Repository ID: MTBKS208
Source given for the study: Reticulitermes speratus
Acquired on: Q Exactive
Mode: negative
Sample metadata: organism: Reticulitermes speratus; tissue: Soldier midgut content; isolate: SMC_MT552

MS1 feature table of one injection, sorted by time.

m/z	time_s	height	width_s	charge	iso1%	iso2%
302.9425	571	1.4e4	21	-	-	-
437.8475	573	2.6e4	23	-	-	-
703.2620	573	2.1e4	48	-	-	-
397.8537	573	1.9e4	18	-	-	-
379.8662	573	1.6e4	53	-	-	-
313.9682	573	1.5e4	37	-	-	-
742.9002	573	1.5e4	26	-	-	-
296.9477	575	2.0e4	23	-	-	-
434.8712	575	1.3e4	33	-	-	-
526.2570	576	1.9e4	6	-	-	-
488.8785	576	1.9e4	63	-	-	-
521.8103	576	1.8e4	72	-	-	-
248.8868	576	1.3e4	17	-	-	-
348.9390	576	1.3e4	11	-	-	-
619.2882	578	2.2e4	9	-	-	-
463.8522	578	1.4e4	19	-	-	-
348.9139	579	2.1e4	69	-	-	-
298.9141	579	1.6e4	45	-	-	-
336.8797	579	1.5e4	55	-	-	-
408.8439	579	1.3e4	39	-	-	-
255.9561	579	1.3e4	39	-	-	-
283.9291	581	1.6e4	137	-	-	-
278.9872	581	1.4e4	17	-	-	-
488.8087	581	1.4e4	22	-	-	-
318.8907	581	1.3e4	10	-	-	-
501.8579	583	2.3e4	63	-	-	-
566.7711	583	2.2e4	17	-	-	-
426.9081	583	1.8e4	22	-	-	-
542.8208	583	1.5e4	25	-	-	-
442.1653	583	1.4e4	15	-	-	-
497.2516	584	2.7e4	9	-	-	-
450.8442	584	2.6e4	40	-	-	-
536.8036	584	1.5e4	10	-	-	-
276.9952	584	1.4e4	52	-	-	-
489.8276	586	2.4e4	90	-	-	-
457.8353	586	1.5e4	22	-	-	-
386.8414	588	1.5e4	39	-	-	-
418.8449	588	1.4e4	24	-	-	-
334.8797	588	1.3e4	16	-	-	-
307.8904	590	1.6e4	12	-	-	-
374.8461	590	1.5e4	11	-	-	-
317.8799	591	2.4e4	51	-	-	-
573.7886	591	1.6e4	21	-	-	-
384.8611	591	1.5e4	53	-	-	-
307.9371	593	2.2e4	27	-	-	-
475.8083	593	1.9e4	7	-	-	-
225.9597	593	1.8e4	106	-	-	-
547.1538	593	1.7e4	22	-	-	-
511.8178	593	1.7e4	20	-	-	-
384.8849	593	1.5e4	24	-	-	-
305.9175	593	1.4e4	20	-	-	-
316.8966	595	1.8e4	126	-	-	-
444.9107	595	1.5e4	13	-	-	-
520.7760	595	1.4e4	8	-	-	-
494.8208	595	1.4e4	17	-	-	-
453.8574	597	2.3e4	92	-	-	-
550.7978	597	1.9e4	36	-	-	-
439.8139	597	1.9e4	16	-	-	-
419.9845	597	1.8e4	58	-	-	-
323.9100	597	1.7e4	146	-	-	-
455.7864	597	1.7e4	57	-	-	-
434.8719	597	1.5e4	26	-	-	-
540.8211	598	3.3e4	56	-	-	-
424.8323	598	2.6e4	31	-	-	-
280.9827	598	2.3e4	29	-	-	-
484.7892	598	2.2e4	14	-	-	-
396.8374	598	2.1e4	33	-	-	-
268.8740	598	1.9e4	62	-	-	-
371.8492	598	1.8e4	27	-	-	-
485.8391	600	2.1e4	43	-	-	-
380.8652	600	2.0e4	36	-	-	-
602.7920	600	1.6e4	19	-	-	-
476.8480	600	1.6e4	15	-	-	-
359.8979	600	1.4e4	28	-	-	-
298.9137	600	1.3e4	24	-	-	-
445.8315	601	1.9e4	32	-	-	-
492.8212	601	1.7e4	28	-	-	-
518.8309	603	2.2e4	113	-	-	-
343.1240	603	1.7e4	27	-	-	-
348.9839	603	1.6e4	47	-	-	-
473.8387	603	1.5e4	34	-	-	-
342.8966	605	2.2e4	115	-	-	-
342.8544	605	1.9e4	308	-	-	-
426.9075	605	1.9e4	27	-	-	-
417.8546	605	1.5e4	17	-	-	-
256.9368	607	1.5e4	36	-	-	-
306.9451	607	1.4e4	19	-	-	-
490.8074	608	2.1e4	35	-	-	-
316.9479	608	1.9e4	21	-	-	-
379.8773	608	1.9e4	55	-	-	-
343.8930	608	1.4e4	27	-	-	-
345.8923	608	1.3e4	11	-	-	-
521.8107	610	1.8e4	47	-	-	-
426.8350	610	1.7e4	31	-	-	-
221.9879	610	1.6e4	19	-	-	-
511.7925	610	1.6e4	14	-	-	-
259.0223	610	1.5e4	36	-	-	-
488.8088	610	1.4e4	9	-	-	-
333.8944	612	2.7e4	38	-	-	-
414.9115	612	1.7e4	36	-	-	-
327.8867	612	1.6e4	63	-	-	-
260.9832	612	1.6e4	127	-	-	-
387.8332	612	1.4e4	14	-	-	-
411.8390	612	1.3e4	22	-	-	-
408.8940	612	1.3e4	30	-	-	-
523.7737	614	2.5e4	141	-	-	-
298.2468	614	2.4e4	22	-	-	-
475.8093	614	1.7e4	40	-	-	-
276.9951	614	1.6e4	48	-	-	-
348.8916	614	1.6e4	24	-	-	-
276.9066	614	1.6e4	24	-	-	-
292.9582	614	1.5e4	16	-	-	-
491.8229	615	1.5e4	10	-	-	-
244.9852	615	1.3e4	34	-	-	-
427.8577	617	2.0e4	16	-	-	-
332.9215	617	1.7e4	66	-	-	-
492.8218	617	1.7e4	12	-	-	-
703.2616	617	1.7e4	24	-	-	-
382.8852	617	1.6e4	25	-	-	-
334.8635	617	1.6e4	24	-	-	-
430.9209	617	1.4e4	18	-	-	-
318.8926	619	1.3e4	72	-	-	-
380.8997	620	2.8e4	42	-	-	-
540.8217	620	2.4e4	18	-	-	-
354.9572	620	1.5e4	75	-	-	-
430.8849	620	1.4e4	22	-	-	-
437.8472	622	2.4e4	68	-	-	-
537.8193	622	1.8e4	22	-	-	-
290.0100	622	1.5e4	32	-	-	-
338.8745	622	1.5e4	57	-	-	-
298.9641	622	1.5e4	66	-	-	-
313.2385	622	1.5e4	107	-	-	-
383.8804	622	1.4e4	38	-	-	-
307.9369	624	1.9e4	20	-	-	-
416.8785	624	1.8e4	47	-	-	-
306.9091	624	1.6e4	53	-	-	-
306.0763	624	1.4e4	41	-	-	-
425.8635	626	1.7e4	27	-	-	-
601.7938	627	1.8e4	13	-	-	-
250.9076	627	1.7e4	27	-	-	-
295.9155	627	1.5e4	18	-	-	-
221.8418	627	1.3e4	32	-	-	-
381.8584	631	1.6e4	43	-	-	-
788.9755	632	3.0e4	38	-	-	-
478.8509	632	2.6e4	27	-	-	-
359.8983	632	1.3e4	22	-	-	-
344.8769	634	1.8e4	28	-	-	-
508.8745	634	1.5e4	13	-	-	-
459.8047	636	2.3e4	86	-	-	-
260.9320	636	2.0e4	75	-	-	-
484.7894	636	1.9e4	34	-	-	-
468.8168	636	1.9e4	88	-	-	-
292.9580	636	1.7e4	116	-	-	-
305.9175	636	1.5e4	16	-	-	-
343.1243	636	1.4e4	8	-	-	-
300.0047	636	1.3e4	37	-	-	-
304.9582	636	1.3e4	31	-	-	-
296.9975	637	1.9e4	54	-	-	-
566.7724	637	1.9e4	14	-	-	-
391.8517	637	1.5e4	22	-	-	-
418.8453	637	1.4e4	46	-	-	-
393.1719	639	1.8e4	8	-	-	-
444.8884	639	1.6e4	12	-	-	-
357.0610	639	1.4e4	29	-	-	-
476.8304	639	1.4e4	23	-	-	-
252.9162	639	1.3e4	36	-	-	-
386.8416	640	1.9e4	18	-	-	-
467.8185	640	1.4e4	15	-	-	-
488.8083	642	2.1e4	50	-	-	-
445.8317	642	1.9e4	63	-	-	-
379.8662	642	1.9e4	103	-	-	-
346.9243	642	1.9e4	69	-	-	-
465.8198	642	1.8e4	13	-	-	-
297.8271	642	1.7e4	24	-	-	-
343.0451	642	1.6e4	29	-	-	-
317.8478	642	1.6e4	21	-	-	-
572.7903	642	1.5e4	38	-	-	-
348.9842	644	1.9e4	13	-	-	-
486.7882	644	1.8e4	57	-	-	-
424.8320	644	1.6e4	9	-	-	-
344.9786	644	1.5e4	13	-	-	-
407.8470	644	1.4e4	16	-	-	-
492.8557	645	1.6e4	18	-	-	-
248.8999	645	1.6e4	107	-	-	-
547.1535	645	1.3e4	11	-	-	-
379.1372	647	2.5e4	15	-	-	-
421.8416	647	2.4e4	21	-	-	-
253.9186	647	1.9e4	30	-	-	-
277.1444	647	1.8e4	120	-	-	-
231.8709	647	1.5e4	151	-	-	-
322.9872	647	1.3e4	19	-	-	-
494.8211	649	2.1e4	13	-	-	-
315.8928	649	1.4e4	15	-	-	-
518.8312	650	2.2e4	28	-	-	-
402.9262	650	1.6e4	15	-	-	-
296.9129	650	1.4e4	41	-	-	-
302.9425	652	1.6e4	15	-	-	-
259.0221	652	1.4e4	32	-	-	-
480.9896	653	2.0e4	15	-	-	-
492.8045	653	2.0e4	79	-	-	-
